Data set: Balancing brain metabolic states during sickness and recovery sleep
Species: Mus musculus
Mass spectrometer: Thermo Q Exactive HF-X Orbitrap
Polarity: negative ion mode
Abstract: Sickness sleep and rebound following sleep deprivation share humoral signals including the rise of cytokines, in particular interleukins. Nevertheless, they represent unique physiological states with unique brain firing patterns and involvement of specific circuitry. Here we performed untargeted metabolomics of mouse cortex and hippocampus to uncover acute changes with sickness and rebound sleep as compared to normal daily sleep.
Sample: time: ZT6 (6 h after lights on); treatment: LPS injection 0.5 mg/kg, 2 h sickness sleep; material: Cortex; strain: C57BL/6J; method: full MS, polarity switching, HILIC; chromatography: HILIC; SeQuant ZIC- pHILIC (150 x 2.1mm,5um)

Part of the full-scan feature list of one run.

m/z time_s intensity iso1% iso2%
173.0828 79 3.2e5 - -
95.0250 79 3.1e5 - -
227.2016 80 4.3e6 13 -
199.1703 80 4.2e6 13 -
277.1807 80 2.2e6 18 -
746.5141 80 1.7e6 53 27
241.2172 80 1.1e6 - -
766.5403 80 1.1e6 53 -
269.2123 80 6.9e5 - -
213.1859 80 6.4e5 - -
271.2278 80 4.8e5 - -
518.2886 80 4.4e5 - -
750.5459 80 4.2e5 64 -
313.2382 80 3.2e5 - -
265.1394 80 3.2e5 - -
319.2275 80 2.9e5 - -
307.2641 80 2.9e5 - -
311.2227 80 2.8e5 - -
249.0778 80 2.7e5 - -
275.2014 80 2.7e5 - -
790.5403 82 1.7e6 49 -
762.5087 82 1.7e6 49 -
774.5451 82 8.2e5 41 -
255.2677 82 5.9e5 - -
772.5294 82 5.7e5 67 -
726.5451 82 5.4e5 47 -
722.5136 82 4.8e5 44 -
269.1393 82 4.5e5 - -
738.5082 82 4.5e5 - -
742.5402 82 4.1e5 - -
347.2101 83 3.2e6 45 -
165.0407 83 1.4e6 - -
697.2918 83 7.3e5 - -
241.0721 83 5.6e5 - -
299.2016 83 5.3e5 - -
608.3209 83 5.1e5 - -
788.5243 83 4.4e5 42 -
256.1014 83 3.4e5 - -
283.2542 84 2.5e6 - -
239.0595 84 8.4e5 - -
77.2715 84 4.2e5 - -
77.2722 84 2.7e5 - -
283.3050 85 1.4e6 - -
711.4227 85 8.3e5 49 -
223.0282 85 8.0e5 - -
313.0785 85 4.5e5 - -
283.2449 85 4.0e5 - -
297.2798 85 3.7e5 - -
213.1495 85 3.3e5 - -
449.3035 86 4.5e6 - -
283.2761 86 1.6e6 - -
358.3041 86 9.3e5 - -
299.2588 86 8.5e5 - -
866.5564 86 7.5e5 - -
870.5871 86 5.2e5 - -
255.1979 86 3.7e5 - -
301.1596 86 3.5e5 - -
459.0082 86 3.4e5 - -
253.1445 86 2.7e5 - -
311.2954 87 2.7e6 18 -
568.2679 87 8.3e5 40 -
71.0677 88 1.0e6 - -
71.0683 88 8.3e5 - -
282.2703 88 8.1e5 - -
310.3112 88 6.1e5 - -
284.2279 88 5.7e5 - -
256.1918 88 3.4e5 - -
848.6019 88 2.9e5 - -
394.2807 88 2.8e5 - -
315.2536 88 2.7e5 - -
70.8175 89 4.3e6 - -
357.3008 89 4.2e6 - -
133.0657 89 3.1e6 - -
450.3068 89 1.3e6 20 -
842.5563 89 1.0e6 62 -
255.2412 89 8.6e5 - -
219.1025 89 7.9e5 - -
339.3265 89 7.6e5 - -
281.8808 89 6.7e5 - -
284.6577 89 6.3e5 - -
186.1134 89 5.9e5 - -
403.3062 89 5.5e5 - -
867.5593 89 4.7e5 65 -
373.2592 89 3.7e5 - -
619.2888 89 3.2e5 - -
277.1554 89 2.8e5 - -
283.2714 90 2.3e6 29 -
297.2431 90 2.1e6 19 -
269.2484 90 2.0e6 21 -
401.2905 90 1.9e6 32 -
283.2277 90 1.6e6 19 33
145.0504 90 9.1e5 - -
283.2361 90 5.3e5 - -
125.0970 90 4.2e5 - -
792.5421 90 4.0e5 73 -
395.2743 90 4.0e5 - -
395.2434 90 3.7e5 - -
211.1338 90 3.6e5 - -
373.2956 90 3.3e5 - -
227.1288 90 2.9e5 - -
419.2566 90 2.8e5 - -
296.2592 92 4.0e6 16 -
820.5721 92 3.5e6 42 -
70.5709 92 1.3e6 - -
205.1596 92 1.3e6 18 -
393.2775 92 1.1e6 - -
70.5716 92 1.1e6 - -
97.0294 92 1.0e6 - -
285.1258 92 9.8e5 - -
284.2584 92 7.8e5 - -
457.1866 92 7.6e5 31 -
329.2693 92 7.2e5 - -
141.0920 92 7.0e5 - -
283.2983 92 6.2e5 - -
268.2643 92 5.9e5 - -
771.5053 92 4.5e5 39 -
220.0834 92 4.2e5 - -
417.3219 92 3.9e5 - -
255.2433 92 3.9e5 - -
329.2331 92 3.7e5 - -
175.0974 92 3.6e5 - -
187.0069 92 3.3e5 - -
185.1182 92 3.3e5 - -
715.6097 92 3.1e5 - -
371.2800 92 3.0e5 - -
191.0712 92 2.9e5 - -
143.1076 93 3.8e6 - -
107.0362 93 1.2e6 - -
344.2804 93 1.0e6 - -
163.0623 93 6.9e5 - -
283.2916 93 5.1e5 - -
189.0919 93 5.1e5 - -
134.0691 93 3.4e5 - -
552.2733 93 3.1e5 - -
485.2799 93 2.9e5 - -
129.0920 94 3.0e6 - -
298.2748 94 2.0e6 25 -
89.0243 94 1.5e6 - -
280.2648 94 1.5e6 18 -
314.2697 94 1.1e6 25 -
312.2542 94 8.4e5 24 -
723.5957 94 7.6e5 44 -
255.2267 94 7.2e5 - -
282.3179 94 7.2e5 - -
145.0868 94 3.8e5 - -
282.3208 94 3.7e5 - -
193.1232 94 3.3e5 - -
846.5868 94 3.0e5 - -
241.1080 94 2.9e5 - -
592.3621 94 2.8e5 - -
278.1529 94 2.8e5 - -
242.1761 95 4.4e6 13 -
87.0450 95 3.8e6 - -
326.2699 95 7.0e5 - -
282.2439 95 5.5e5 - -
209.1182 95 4.4e5 - -
822.5782 95 4.2e5 - -
789.5772 95 3.9e5 - -
699.4972 95 3.8e5 58 -
284.3075 95 3.5e5 - -
310.2383 95 3.3e5 - -
794.5560 95 3.2e5 74 -
330.2648 95 3.0e5 - -
307.1659 95 2.9e5 - -
121.0293 96 4.4e6 - -
226.1811 96 1.1e6 16 -
528.3093 96 5.8e5 - -
123.0215 96 5.5e5 - -
462.2989 97 1.3e6 27 -
185.0276 97 1.3e6 - -
112.0515 97 1.1e6 - -
155.1076 97 6.8e5 - -
282.2914 97 5.6e5 - -
483.1159 97 4.3e5 - -
153.0919 97 3.9e5 - -
112.9854 98 2.6e6 - -
73.0294 98 2.3e6 - -
215.1105 98 1.2e6 - -
214.0542 98 9.0e5 - -
431.2282 98 7.3e5 21 -
464.3140 98 4.8e5 - -
241.0845 98 4.4e5 - -
167.0712 98 3.8e5 - -
163.1127 98 3.5e5 - -
229.1556 98 3.3e5 - -
93.0344 99 4.2e6 - -
174.0406 99 2.6e6 - -
500.2782 99 2.0e6 37 -
478.2936 99 1.8e6 27 -
480.3092 99 1.1e6 - -
228.1604 99 5.7e5 - -
207.0119 99 5.5e5 - -
121.0518 99 4.0e5 - -
221.1181 99 3.6e5 - -
109.0405 101 1.6e6 - -
171.1025 101 1.4e6 - -
91.0300 101 1.3e6 - -
132.0565 101 8.2e5 - -
136.0514 101 5.6e5 - -
133.0517 101 5.6e5 - -
